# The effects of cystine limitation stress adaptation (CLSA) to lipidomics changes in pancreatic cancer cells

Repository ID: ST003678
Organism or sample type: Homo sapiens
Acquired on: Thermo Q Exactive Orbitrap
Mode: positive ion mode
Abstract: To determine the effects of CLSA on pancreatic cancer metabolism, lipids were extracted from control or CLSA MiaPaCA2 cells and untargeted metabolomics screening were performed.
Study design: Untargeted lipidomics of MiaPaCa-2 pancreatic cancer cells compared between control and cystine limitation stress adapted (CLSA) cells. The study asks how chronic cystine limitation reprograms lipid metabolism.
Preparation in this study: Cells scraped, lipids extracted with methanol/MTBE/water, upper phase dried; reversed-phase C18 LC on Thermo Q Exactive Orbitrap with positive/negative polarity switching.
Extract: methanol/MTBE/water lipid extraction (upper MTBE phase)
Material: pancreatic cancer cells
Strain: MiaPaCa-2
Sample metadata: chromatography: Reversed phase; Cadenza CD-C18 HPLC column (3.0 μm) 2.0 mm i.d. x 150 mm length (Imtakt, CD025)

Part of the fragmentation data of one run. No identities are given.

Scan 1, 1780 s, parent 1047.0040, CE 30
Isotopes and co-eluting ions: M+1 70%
102.1281	100
85.1018	9
74.0971	3

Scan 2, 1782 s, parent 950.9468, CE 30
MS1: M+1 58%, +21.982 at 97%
102.1282	100
85.1018	8
88.1127	3

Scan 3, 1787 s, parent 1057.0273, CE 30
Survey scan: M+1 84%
102.1282	100
85.1018	7
88.1126	1

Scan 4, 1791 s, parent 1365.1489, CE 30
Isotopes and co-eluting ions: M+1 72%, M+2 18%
102.1281	100

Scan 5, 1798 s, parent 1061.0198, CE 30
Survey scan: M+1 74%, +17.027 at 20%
88.1126	100
102.1282	4

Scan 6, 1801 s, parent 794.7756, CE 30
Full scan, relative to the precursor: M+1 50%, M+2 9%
60.0816	100
59.0612	7
102.1283	2

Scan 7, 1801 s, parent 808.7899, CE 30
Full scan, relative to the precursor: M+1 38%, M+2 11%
74.0971	100
57.0707	6
102.1283	2
88.1125	1

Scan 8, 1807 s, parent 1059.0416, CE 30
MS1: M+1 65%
102.1281	100
85.1018	8
88.1126	1

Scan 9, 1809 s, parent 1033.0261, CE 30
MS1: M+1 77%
102.1281	100
85.1017	8

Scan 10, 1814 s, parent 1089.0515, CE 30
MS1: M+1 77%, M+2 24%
88.1126	100
102.1282	95
85.1017	7
158.1902	3

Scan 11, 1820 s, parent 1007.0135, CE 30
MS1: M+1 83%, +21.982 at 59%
102.1281	100
85.1018	6
88.1126	3
74.0971	1

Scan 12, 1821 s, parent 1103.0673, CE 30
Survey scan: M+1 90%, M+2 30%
102.1281	100
85.1018	7

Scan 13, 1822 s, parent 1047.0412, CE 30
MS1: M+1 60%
102.1281	100
85.1018	8
88.1127	4
95.0859	2

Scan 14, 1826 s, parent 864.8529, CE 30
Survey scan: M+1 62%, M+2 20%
102.1281	100
85.1018	13

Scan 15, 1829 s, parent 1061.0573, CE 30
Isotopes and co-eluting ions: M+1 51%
102.1281	100
85.1018	6
97.2569	4
88.1126	2

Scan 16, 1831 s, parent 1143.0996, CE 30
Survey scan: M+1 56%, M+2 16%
88.1127	100
102.1282	6
184.1696	2
228.1066	1

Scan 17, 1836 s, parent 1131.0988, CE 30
102.1281	100
103.1315	8
85.1018	7

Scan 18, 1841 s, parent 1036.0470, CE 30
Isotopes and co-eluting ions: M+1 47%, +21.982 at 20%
102.1282	100
103.1315	8
85.1018	7
88.1127	4

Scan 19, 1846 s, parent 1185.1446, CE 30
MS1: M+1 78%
102.1282	100
85.1017	9

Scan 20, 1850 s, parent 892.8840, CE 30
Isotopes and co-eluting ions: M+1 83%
102.1282	100
85.1018	13
88.1127	2

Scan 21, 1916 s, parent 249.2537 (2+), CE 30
132.1384	100
118.1230	34
193.1225	7
161.0960	3
59.0500	3
115.0757	3
179.1549	2
101.0601	2
69.9348	2
97.2555	2
57.0707	1
109.1019	1
